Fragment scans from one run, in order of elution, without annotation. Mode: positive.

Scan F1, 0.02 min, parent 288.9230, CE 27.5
[90.9773, 100]
[220.9349, 11]

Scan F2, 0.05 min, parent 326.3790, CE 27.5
[57.0707, 1]
[80.9485, 1]
[90.9774, 1]
[96.9631, 4]
[98.9848, 5]
[99.0813, 1]
[159.0422, 1]
[164.9210, 2]
[182.0896, 1]
[326.3788, 100]

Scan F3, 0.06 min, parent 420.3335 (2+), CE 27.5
[66.5231, 32]
[89.0604, 33]
[95.0861, 22]
[121.1016, 24]
[133.0863, 34]
[135.1171, 100]
[153.1277, 20]
[191.1797, 40]
[195.1232, 97]
[294.8792, 29]

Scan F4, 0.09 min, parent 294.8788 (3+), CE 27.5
[66.2332, 8]
[90.9773, 11]
[96.9225, 7]
[158.9647, 5]
[164.9209, 100]
[226.8916, 7]
[244.9021, 10]
[266.8937, 5]
[277.2169, 5]
[286.9489, 12]

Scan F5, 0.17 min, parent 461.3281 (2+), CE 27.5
[66.2085, 72]
[89.0604, 100]
[96.9649, 25]
[119.0861, 19]
[121.1017, 22]
[133.0863, 91]
[135.1170, 74]
[149.1177, 19]
[177.1121, 23]
[191.1804, 20]

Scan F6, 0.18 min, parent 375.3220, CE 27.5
[90.9773, 21]
[96.9647, 44]
[129.0185, 13]
[164.9208, 100]
[176.1380, 11]
[180.8945, 18]
[185.0804, 12]
[222.8799, 21]
[306.8521, 55]
[317.3918, 11]

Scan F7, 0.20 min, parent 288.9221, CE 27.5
[90.9773, 100]
[220.9349, 12]

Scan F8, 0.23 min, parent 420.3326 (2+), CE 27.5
[66.3561, 29]
[89.0604, 41]
[95.0861, 27]
[133.0863, 37]
[135.1172, 84]
[151.0967, 18]
[153.1276, 18]
[191.1800, 31]
[195.1231, 100]
[294.8789, 30]

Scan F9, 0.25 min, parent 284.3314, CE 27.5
[60.0815, 1]
[80.9486, 1]
[89.0603, 2]
[96.9622, 3]
[96.9657, 3]
[133.0861, 1]
[147.9983, 1]
[164.9209, 26]
[226.8910, 1]
[284.3317, 100]

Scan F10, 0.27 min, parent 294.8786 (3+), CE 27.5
[66.2365, 5]
[90.9773, 12]
[96.9225, 8]
[96.9631, 3]
[158.9643, 5]
[164.9209, 100]
[226.8914, 8]
[244.9020, 11]
[277.2170, 5]
[286.9492, 12]

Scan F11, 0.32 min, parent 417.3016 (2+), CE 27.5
[66.3560, 31]
[66.3585, 47]
[66.3643, 36]
[66.3659, 31]
[89.0604, 100]
[90.9773, 40]
[96.9629, 39]
[133.0863, 87]
[135.1171, 97]
[164.9209, 47]

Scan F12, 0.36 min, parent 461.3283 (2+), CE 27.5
[65.5539, 100]
[89.0603, 56]
[96.9618, 11]
[96.9652, 28]
[107.0859, 11]
[119.0860, 19]
[133.0862, 77]
[135.1172, 67]
[149.1175, 15]
[164.9209, 11]

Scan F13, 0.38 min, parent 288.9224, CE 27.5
[90.9773, 100]
[220.9349, 11]

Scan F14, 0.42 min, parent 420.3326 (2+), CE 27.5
[89.0604, 32]
[95.0862, 27]
[96.9630, 37]
[109.1019, 20]
[121.1017, 20]
[135.1172, 100]
[164.9211, 33]
[191.1801, 39]
[195.1232, 99]
[294.8787, 36]

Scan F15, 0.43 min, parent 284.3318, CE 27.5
[60.0816, 1]
[80.9486, 2]
[89.0604, 2]
[96.9643, 2]
[164.9209, 26]
[284.3317, 100]

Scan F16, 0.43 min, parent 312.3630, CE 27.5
[57.0706, 2]
[73.0292, 2]
[90.9772, 4]
[96.9641, 4]
[107.9672, 4]
[164.9208, 12]
[172.2063, 3]
[244.9019, 2]
[286.9478, 2]
[312.3629, 100]

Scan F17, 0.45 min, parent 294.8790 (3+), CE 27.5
[66.2340, 7]
[90.9773, 10]
[96.9224, 9]
[158.9647, 5]
[164.9209, 100]
[226.8908, 7]
[244.9021, 10]
[266.8939, 3]
[277.2169, 5]
[286.9489, 13]

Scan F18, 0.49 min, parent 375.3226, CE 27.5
[55.0762, 8]
[60.9960, 10]
[90.9773, 12]
[96.9645, 29]
[164.1840, 9]
[164.9209, 100]
[222.8801, 23]
[291.8244, 9]
[306.8528, 39]
[319.0363, 9]

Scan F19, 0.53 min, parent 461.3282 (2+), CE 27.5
[65.8181, 95]
[89.0604, 93]
[96.9623, 24]
[121.1018, 21]
[133.0863, 100]
[135.1170, 86]
[149.1174, 21]
[149.1328, 21]
[177.1124, 19]
[191.1798, 21]

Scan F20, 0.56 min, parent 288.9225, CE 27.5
[90.9773, 100]
[220.9349, 11]

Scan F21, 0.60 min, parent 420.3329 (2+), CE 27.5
[66.3938, 25]
[89.0604, 30]
[95.0862, 29]
[109.1017, 20]
[121.1016, 24]
[133.0863, 30]
[135.1172, 98]
[191.1800, 42]
[195.1232, 100]
[294.8787, 25]

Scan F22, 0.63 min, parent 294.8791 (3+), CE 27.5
[66.2392, 7]
[90.9773, 9]
[96.9225, 7]
[158.9645, 6]
[164.9209, 100]
[226.8914, 5]
[244.9019, 9]
[277.2169, 5]
[286.9488, 10]

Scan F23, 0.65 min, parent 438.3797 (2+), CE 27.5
[80.9485, 13]
[89.0603, 76]
[90.9773, 12]
[96.9648, 46]
[133.0862, 100]
[149.1174, 16]
[151.0965, 16]
[164.9206, 18]
[177.1125, 30]
[239.1489, 58]

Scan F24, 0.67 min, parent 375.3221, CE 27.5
[90.9772, 23]
[94.9411, 12]
[96.9629, 36]
[96.9657, 14]
[129.0187, 23]
[164.9209, 100]
[180.8950, 21]
[191.9111, 14]
[222.8792, 17]
[306.8526, 47]

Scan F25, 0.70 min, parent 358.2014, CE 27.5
[80.9485, 69]
[89.0603, 71]
[90.9772, 80]
[96.9632, 100]
[103.0397, 59]
[133.0861, 52]
[164.9209, 99]
[221.9382, 61]
[222.8799, 54]
[340.3584, 48]

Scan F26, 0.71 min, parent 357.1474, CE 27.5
[61.9066, 4]
[90.9773, 100]
[94.0355, 4]
[96.9650, 8]
[154.1824, 4]
[164.9208, 7]
[174.0240, 4]
[220.9350, 66]
[280.9925, 7]
[357.1477, 93]

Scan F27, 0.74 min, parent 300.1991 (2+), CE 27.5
[102.0919, 74]
[123.1173, 64]
[143.0944, 24]
[159.0655, 19]
[193.1389, 100]
[202.1078, 33]
[216.1235, 67]
[250.1548, 29]
[300.1993, 24]
[302.1967, 30]

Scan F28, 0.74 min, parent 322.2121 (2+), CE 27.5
[102.0919, 92]
[123.1173, 82]
[165.1076, 38]
[193.1389, 32]
[215.1521, 100]
[216.1235, 46]
[246.1342, 34]
[260.1497, 27]
[272.1679, 37]
[322.2128, 35]

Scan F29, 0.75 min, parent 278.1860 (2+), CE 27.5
[58.0660, 47]
[81.0706, 10]
[123.1172, 47]
[140.1436, 18]
[159.0655, 19]
[171.1256, 100]
[202.1077, 20]
[216.1234, 41]
[258.1705, 46]
[278.1861, 17]

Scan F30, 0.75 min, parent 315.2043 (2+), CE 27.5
[62.0609, 12]
[81.0706, 10]
[102.0919, 100]
[123.1173, 39]
[193.1390, 31]
[202.1077, 12]
[246.1341, 17]
[265.1602, 16]
[315.2044, 15]
[446.2396, 25]

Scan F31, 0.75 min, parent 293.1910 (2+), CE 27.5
[58.0660, 13]
[102.0919, 74]
[123.1173, 56]
[171.1257, 18]
[193.1390, 100]
[202.1078, 70]
[243.1470, 15]
[293.1911, 23]
[302.1967, 22]
[402.2130, 18]

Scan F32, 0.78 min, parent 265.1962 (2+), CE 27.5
[62.0609, 12]
[86.0971, 100]
[102.0919, 48]
[123.1172, 27]
[146.1178, 18]
[193.1389, 13]
[215.1519, 20]
[265.1941, 33]
[302.1967, 8]
[346.2229, 24]

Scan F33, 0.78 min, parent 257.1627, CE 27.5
[65.5712, 4]
[96.9646, 2]
[257.1629, 100]

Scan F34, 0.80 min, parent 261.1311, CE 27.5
[243.1015, 1]
[261.1313, 100]

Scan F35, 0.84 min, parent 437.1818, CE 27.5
[96.9224, 8]
[164.9208, 5]
[203.0084, 27]
[232.9081, 8]
[257.1629, 100]

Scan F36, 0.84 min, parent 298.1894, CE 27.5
[87.0448, 3]
[257.1630, 100]

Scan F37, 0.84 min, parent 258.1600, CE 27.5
[58.0660, 100]
[96.9631, 49]
[123.1172, 22]
[158.1179, 30]

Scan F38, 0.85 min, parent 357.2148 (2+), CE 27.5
[81.0706, 11]
[123.1173, 46]
[143.0944, 55]
[159.0655, 28]
[184.1336, 15]
[202.1078, 36]
[216.1235, 100]
[250.1548, 66]
[250.6565, 14]
[416.2287, 20]

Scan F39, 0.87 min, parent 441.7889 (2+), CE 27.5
[102.0919, 100]
[123.1173, 37]
[140.1437, 18]
[184.1700, 13]
[202.1078, 21]
[216.1235, 51]
[284.6838, 15]
[334.7281, 30]
[441.7888, 18]
[585.3756, 14]

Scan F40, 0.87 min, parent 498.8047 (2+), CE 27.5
[123.1173, 42]
[158.9644, 23]
[202.1078, 26]
[216.1235, 100]
[226.9519, 33]
[284.6838, 35]
[291.1940, 15]
[391.7443, 36]
[485.2871, 14]
[699.4072, 14]

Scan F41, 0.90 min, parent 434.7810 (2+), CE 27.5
[102.0919, 100]
[123.1172, 50]
[202.1077, 99]
[235.1810, 16]
[284.1860, 25]
[334.7281, 53]
[434.7810, 30]
[485.2872, 21]
[585.3749, 24]
[685.3909, 16]

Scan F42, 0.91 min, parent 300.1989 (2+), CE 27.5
[102.0919, 66]
[123.1173, 63]
[143.0944, 38]
[159.0655, 22]
[193.1390, 100]
[202.1078, 39]
[216.1235, 59]
[250.1548, 30]
[300.1993, 25]
[302.1967, 29]

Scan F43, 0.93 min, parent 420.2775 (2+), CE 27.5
[84.0815, 24]
[123.1173, 78]
[140.1437, 39]
[202.1078, 73]
[212.1649, 25]
[216.1235, 100]
[312.7151, 89]
[313.2168, 30]
[341.2440, 22]
[541.3499, 29]

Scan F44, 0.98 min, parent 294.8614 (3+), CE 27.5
[81.0706, 34]
[102.0919, 47]
[123.1173, 88]
[143.0945, 55]
[164.9209, 100]
[193.1389, 40]
[202.1078, 62]
[216.1234, 44]
[250.1549, 27]
[302.1966, 32]

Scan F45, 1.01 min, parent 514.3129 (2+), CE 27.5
[102.0919, 6]
[123.1174, 7]
[159.0768, 42]
[202.1078, 6]
[209.1176, 10]
[216.1235, 9]
[237.1127, 100]
[293.1753, 53]
[451.2450, 8]
[469.2558, 6]

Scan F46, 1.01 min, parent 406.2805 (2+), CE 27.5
[66.0611, 21]
[102.0919, 68]
[123.1173, 27]
[129.0186, 31]
[146.1178, 15]
[185.0812, 100]
[202.1080, 14]
[212.1184, 13]
[259.1546, 20]
[629.4029, 21]

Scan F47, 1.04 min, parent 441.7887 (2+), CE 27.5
[102.0919, 98]
[123.1172, 69]
[202.1077, 41]
[216.1234, 100]
[284.1861, 24]
[284.6837, 44]
[334.7281, 87]
[335.2297, 24]
[441.7889, 40]
[585.3757, 26]

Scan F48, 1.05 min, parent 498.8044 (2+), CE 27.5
[123.1172, 42]
[159.0655, 11]
[202.1077, 29]
[216.1234, 100]
[284.1861, 12]
[284.6837, 40]
[291.1939, 14]
[391.7442, 37]
[485.2867, 16]
[699.4073, 15]

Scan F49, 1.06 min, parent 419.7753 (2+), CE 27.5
[123.1173, 74]
[140.1437, 29]
[202.1078, 70]
[212.1648, 24]
[216.1235, 96]
[312.7150, 100]
[313.2167, 27]
[341.2441, 22]
[419.7755, 41]
[541.3494, 29]

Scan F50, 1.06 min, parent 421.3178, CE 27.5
[376.2602, 100]
[394.2708, 4]

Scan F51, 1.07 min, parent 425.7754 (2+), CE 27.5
[123.1172, 52]
[184.1336, 24]
[202.1078, 36]
[207.1497, 13]
[219.1748, 14]
[284.6837, 100]
[285.1853, 28]
[384.7361, 58]
[385.2380, 26]
[425.7757, 81]

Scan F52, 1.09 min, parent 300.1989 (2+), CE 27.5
[102.0919, 71]
[123.1172, 62]
[143.0944, 42]
[193.1389, 100]
[202.1077, 38]
[216.1234, 75]
[250.1548, 33]
[282.2602, 42]
[300.1993, 28]
[302.1967, 27]

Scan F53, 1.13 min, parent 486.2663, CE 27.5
[119.0860, 100]
[135.0808, 4]
[441.2089, 4]

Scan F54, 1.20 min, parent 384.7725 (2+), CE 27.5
[102.0920, 100]
[123.1173, 21]
[202.1078, 13]
[234.1780, 10]
[284.1862, 8]
[334.7281, 12]
[335.2299, 9]
[384.7729, 20]
[585.3759, 17]
[586.3790, 12]

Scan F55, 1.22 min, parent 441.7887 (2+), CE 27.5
[102.0919, 94]
[123.1172, 69]
[184.1336, 23]
[202.1078, 40]
[216.1235, 100]
[284.6838, 47]
[334.7282, 85]
[335.2299, 25]
[441.7889, 41]
[585.3759, 26]

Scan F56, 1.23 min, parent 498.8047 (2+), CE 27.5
[123.1173, 41]
[159.0655, 12]
[184.1336, 13]
[202.1078, 28]
[216.1235, 100]
[284.6837, 39]
[291.1938, 14]
[391.7442, 40]
[485.2867, 17]
[699.4077, 14]

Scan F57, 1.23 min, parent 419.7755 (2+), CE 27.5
[123.1173, 67]
[140.1437, 27]
[171.1258, 26]
[202.1078, 66]
[212.1649, 24]
[216.1235, 87]
[312.7151, 100]
[313.2168, 30]
[419.7757, 34]
[541.3499, 27]

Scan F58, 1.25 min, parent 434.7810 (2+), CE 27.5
[102.0919, 97]
[123.1172, 53]
[202.1078, 100]
[234.1780, 23]
[284.1857, 21]
[334.7280, 62]
[434.7809, 39]
[485.2876, 21]
[585.3760, 24]
[685.3922, 21]

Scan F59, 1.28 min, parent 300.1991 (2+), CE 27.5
[89.0603, 15]
[102.0919, 55]
[123.1173, 52]
[143.0945, 34]
[159.0654, 19]
[193.1389, 100]
[202.1079, 33]
[216.1235, 62]
[250.1550, 23]
[302.1967, 26]

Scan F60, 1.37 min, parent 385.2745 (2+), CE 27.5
[102.0919, 100]
[123.1173, 21]
[202.1078, 12]
[234.1781, 10]
[284.1860, 9]
[334.7280, 16]
[335.2299, 13]
[385.2740, 25]
[585.3759, 16]
[586.3795, 11]

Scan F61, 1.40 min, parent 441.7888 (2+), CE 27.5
[102.0919, 96]
[123.1173, 69]
[202.1078, 40]
[216.1235, 100]
[284.1861, 24]
[284.6837, 42]
[334.7282, 91]
[335.2299, 24]
[441.7888, 42]
[585.3759, 28]

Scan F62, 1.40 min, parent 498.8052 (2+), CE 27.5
[123.1173, 40]
[159.0656, 11]
[164.9209, 12]
[202.1078, 28]
[216.1235, 100]
[284.1863, 12]
[284.6839, 37]
[391.7443, 33]
[485.2874, 15]
[699.4069, 12]

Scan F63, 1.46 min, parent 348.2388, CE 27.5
[58.0660, 20]
[80.9486, 46]
[81.0706, 20]
[82.9456, 24]
[96.9629, 53]
[96.9658, 24]
[136.0623, 21]
[162.2060, 21]
[164.9208, 100]
[241.9624, 18]

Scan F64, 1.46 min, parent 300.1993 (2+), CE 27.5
[102.0919, 51]
[123.1173, 58]
[133.0864, 28]
[143.0945, 35]
[164.9209, 41]
[193.1390, 100]
[202.1080, 31]
[216.1235, 49]
[250.1546, 32]
[265.2167, 26]

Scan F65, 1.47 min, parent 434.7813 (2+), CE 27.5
[66.3651, 24]
[102.0919, 93]
[123.1173, 51]
[202.1078, 100]
[284.1854, 22]
[334.7280, 51]
[434.7804, 35]
[485.2873, 14]
[585.3771, 23]
[685.3953, 18]

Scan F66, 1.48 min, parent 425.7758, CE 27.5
[58.0660, 46]
[123.1172, 9]
[184.1338, 7]
[202.1078, 11]
[207.1496, 69]
[208.1531, 6]
[219.1748, 100]
[220.1780, 14]
[384.7361, 7]
[425.7767, 5]

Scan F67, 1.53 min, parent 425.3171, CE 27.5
[58.0660, 34]
[90.9773, 20]
[123.1174, 8]
[184.1337, 8]
[202.1080, 10]
[207.1496, 64]
[219.1748, 100]
[220.9348, 15]
[284.6838, 15]
[357.1477, 18]

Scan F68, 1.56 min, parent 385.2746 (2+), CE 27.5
[62.0609, 10]
[102.0919, 100]
[123.1172, 23]
[202.1078, 14]
[234.1782, 15]
[334.7281, 15]
[335.2299, 20]
[385.2740, 36]
[585.3760, 18]
[586.3790, 13]

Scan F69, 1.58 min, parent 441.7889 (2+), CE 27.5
[102.0919, 100]
[123.1173, 67]
[202.1078, 42]
[216.1234, 100]
[234.1780, 25]
[284.6838, 38]
[334.7281, 86]
[441.7889, 44]
[485.2871, 23]
[585.3757, 28]

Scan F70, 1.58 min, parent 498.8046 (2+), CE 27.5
[123.1172, 41]
[164.9208, 36]
[202.1078, 27]
[216.1235, 100]
[265.1229, 29]
[284.6838, 35]
[291.1942, 12]
[391.7441, 38]
[485.2870, 18]
[699.4090, 13]

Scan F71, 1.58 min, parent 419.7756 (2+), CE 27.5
[123.1172, 80]
[140.1438, 34]
[202.1078, 74]
[212.1650, 35]
[216.1235, 100]
[312.7150, 92]
[313.2166, 29]
[341.2443, 29]
[419.7760, 38]
[541.3497, 32]

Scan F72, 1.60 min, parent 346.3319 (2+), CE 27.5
[66.4284, 2]
[66.4303, 4]
[80.9486, 5]
[96.9650, 2]
[102.0918, 2]
[118.0867, 3]
[146.1180, 4]
[164.9208, 3]
[284.2949, 7]
[346.3321, 100]

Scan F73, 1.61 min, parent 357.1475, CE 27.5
[83.0862, 2]
[90.9773, 46]
[96.9639, 16]
[164.9209, 5]
[167.0015, 2]
[206.0844, 2]
[220.9349, 32]
[234.8078, 2]
[309.9066, 2]
[357.1476, 100]

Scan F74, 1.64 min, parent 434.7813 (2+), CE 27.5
[66.0285, 39]
[96.9626, 15]
[102.0919, 91]
[123.1173, 54]
[202.1078, 100]
[284.1863, 38]
[334.7281, 59]
[434.7810, 36]
[485.2865, 20]
[585.3768, 22]

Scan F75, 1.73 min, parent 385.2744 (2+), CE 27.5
[96.9632, 10]
[102.0919, 100]
[123.1173, 20]
[202.1079, 13]
[234.1781, 13]
[334.7281, 19]
[335.2296, 11]
[385.2737, 33]
[585.3773, 15]
[586.3790, 11]

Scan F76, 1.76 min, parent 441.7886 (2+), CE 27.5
[102.0919, 100]
[123.1172, 66]
[202.1077, 42]
[216.1234, 98]
[284.6836, 34]
[334.7280, 88]
[335.2295, 25]
[357.1475, 26]
[441.7887, 34]
[585.3755, 27]

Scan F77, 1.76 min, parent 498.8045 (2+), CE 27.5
[123.1172, 40]
[164.9208, 58]
[202.1078, 29]
[216.1235, 100]
[284.1861, 13]
[284.6837, 36]
[291.1939, 14]
[391.7442, 35]
[485.2866, 18]
[699.4074, 14]

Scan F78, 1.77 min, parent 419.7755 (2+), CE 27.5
[65.8746, 30]
[123.1173, 66]
[135.1172, 28]
[195.1231, 34]
[202.1077, 60]
[212.1649, 28]
[216.1234, 96]
[312.7148, 100]
[313.2167, 29]
[419.7757, 32]

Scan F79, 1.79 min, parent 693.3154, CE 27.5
[53.9810, 8]
[64.0286, 8]
[96.9626, 18]
[348.0156, 11]
[359.6596, 8]
[362.8665, 9]
[515.4030, 9]
[634.6321, 9]
[665.3407, 14]
[693.3160, 100]

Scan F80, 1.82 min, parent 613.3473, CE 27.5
[66.0275, 5]
[96.9623, 1]
[96.9655, 1]
[164.9209, 1]
[252.1303, 1]
[264.1222, 1]
[335.1579, 2]
[361.4062, 1]
[441.2368, 2]
[613.3471, 100]

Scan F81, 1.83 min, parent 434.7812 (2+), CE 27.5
[66.4283, 37]
[102.0919, 100]
[123.1173, 54]
[202.1077, 100]
[234.1781, 26]
[284.1865, 24]
[334.7278, 62]
[434.7811, 39]
[585.3770, 29]
[685.3895, 19]

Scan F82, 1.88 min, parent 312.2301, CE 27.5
[90.9772, 7]
[98.9848, 100]
[107.9674, 7]
[155.0471, 32]
[159.0420, 29]
[164.9208, 20]
[211.1098, 12]
[215.1050, 8]
[226.8918, 6]
[286.9488, 6]

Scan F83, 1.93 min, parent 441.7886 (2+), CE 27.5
[102.0919, 97]
[123.1173, 66]
[202.1077, 41]
[216.1235, 100]
[234.1780, 25]
[284.1861, 23]
[284.6839, 38]
[334.7281, 81]
[335.2298, 24]
[441.7892, 37]

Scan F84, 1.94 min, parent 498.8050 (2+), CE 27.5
[81.0706, 15]
[123.1172, 42]
[164.9208, 27]
[202.1078, 32]
[216.1234, 100]
[284.6837, 42]
[291.1939, 17]
[391.7441, 40]
[485.2866, 17]
[699.4073, 15]

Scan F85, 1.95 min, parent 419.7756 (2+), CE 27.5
[123.1172, 69]
[135.1172, 38]
[195.1231, 47]
[202.1077, 59]
[202.2169, 27]
[216.1235, 90]
[219.1746, 69]
[312.7149, 100]
[419.7755, 33]
[541.3491, 27]

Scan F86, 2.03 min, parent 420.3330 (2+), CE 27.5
[89.0603, 34]
[123.1173, 66]
[135.1172, 96]
[191.1798, 31]
[195.1231, 100]
[202.1078, 59]
[216.1235, 65]
[219.1749, 62]
[312.7154, 58]
[313.2170, 31]

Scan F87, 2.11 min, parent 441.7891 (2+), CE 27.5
[102.0919, 98]
[123.1172, 66]
[202.1078, 45]
[216.1235, 100]
[234.1779, 26]
[284.6838, 49]
[334.7281, 93]
[335.2301, 27]
[441.7887, 45]
[585.3754, 27]

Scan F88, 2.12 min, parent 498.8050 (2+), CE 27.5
[123.1172, 45]
[164.9208, 36]
[202.1077, 29]
[216.1234, 100]
[284.6837, 32]
[291.1936, 12]
[294.8790, 15]
[391.7441, 38]
[485.2872, 15]
[699.4068, 14]

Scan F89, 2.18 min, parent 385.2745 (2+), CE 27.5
[66.4290, 11]
[102.0919, 100]
[123.1172, 24]
[202.1076, 15]
[324.3267, 8]
[334.7283, 17]
[335.2296, 15]
[385.2733, 36]
[585.3759, 19]
[586.3808, 12]

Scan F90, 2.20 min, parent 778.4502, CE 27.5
[141.0662, 4]
[159.0767, 10]
[181.0499, 4]
[209.1176, 15]
[237.1126, 100]
[265.1800, 4]
[293.1753, 34]
[451.2450, 10]

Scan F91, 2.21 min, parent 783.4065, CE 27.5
[65.9163, 6]
[87.0422, 2]
[87.0453, 4]
[96.9623, 2]
[96.9655, 1]
[333.1677, 1]
[402.1910, 1]
[473.2261, 8]
[727.3422, 6]
[783.4050, 100]

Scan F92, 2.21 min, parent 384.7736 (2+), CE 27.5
[62.0609, 8]
[102.0919, 100]
[123.1173, 21]
[202.1076, 13]
[234.1778, 16]
[284.1865, 10]
[334.7282, 24]
[335.2286, 9]
[384.7728, 41]
[585.3762, 25]

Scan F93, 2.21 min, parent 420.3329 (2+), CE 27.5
[89.0603, 27]
[123.1174, 40]
[135.1172, 100]
[191.1797, 43]
[195.1231, 82]
[202.1079, 34]
[216.1236, 41]
[294.8789, 23]
[312.7151, 53]
[313.2169, 39]

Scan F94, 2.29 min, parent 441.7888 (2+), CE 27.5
[102.0920, 94]
[123.1173, 68]
[202.1078, 44]
[216.1235, 100]
[234.1782, 30]
[284.6838, 47]
[334.7281, 100]
[335.2298, 28]
[441.7891, 50]
[585.3756, 29]

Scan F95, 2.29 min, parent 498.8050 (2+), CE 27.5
[123.1173, 36]
[133.0863, 17]
[164.9209, 46]
[202.1079, 31]
[216.1236, 100]
[265.1228, 42]
[284.6837, 36]
[294.8792, 21]
[391.7440, 38]
[699.4083, 17]

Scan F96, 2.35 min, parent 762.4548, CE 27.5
[159.0767, 5]
[203.1069, 4]
[237.1125, 13]
[259.1697, 100]
[293.1752, 4]

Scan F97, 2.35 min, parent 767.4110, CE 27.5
[96.9624, 2]
[96.9658, 2]
[333.1680, 2]
[342.1045, 1]
[457.2331, 4]
[473.2268, 5]
[489.2214, 14]
[653.3429, 1]
[711.3423, 4]
[767.4102, 100]

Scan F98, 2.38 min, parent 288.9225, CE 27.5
[65.9895, 4]
[90.9773, 100]
[220.9350, 12]

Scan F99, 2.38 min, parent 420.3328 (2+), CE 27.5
[66.3982, 31]
[89.0603, 44]
[123.1173, 44]
[133.0863, 37]
[135.1172, 98]
[191.1799, 33]
[195.1232, 100]
[202.1078, 31]
[216.1234, 40]
[313.2168, 35]

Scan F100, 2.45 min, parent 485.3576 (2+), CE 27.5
[71.0864, 33]
[85.1019, 27]
[89.0604, 100]
[121.0652, 23]
[133.0863, 84]
[149.1174, 22]
[164.9207, 29]
[165.0913, 21]
[177.1124, 18]
[247.2062, 15]

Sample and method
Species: Homo sapiens
Mass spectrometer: Thermo Q Exactive Orbitrap
Preparation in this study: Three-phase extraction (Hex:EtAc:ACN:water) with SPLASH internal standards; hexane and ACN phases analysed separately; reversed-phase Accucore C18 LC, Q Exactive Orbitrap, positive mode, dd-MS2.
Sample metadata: clinical group: healthy; material: adipose tissue; extract: acetonitrile phase (polar lipids); sample source: Gluteal WAT; extraction phase: ACN
Study: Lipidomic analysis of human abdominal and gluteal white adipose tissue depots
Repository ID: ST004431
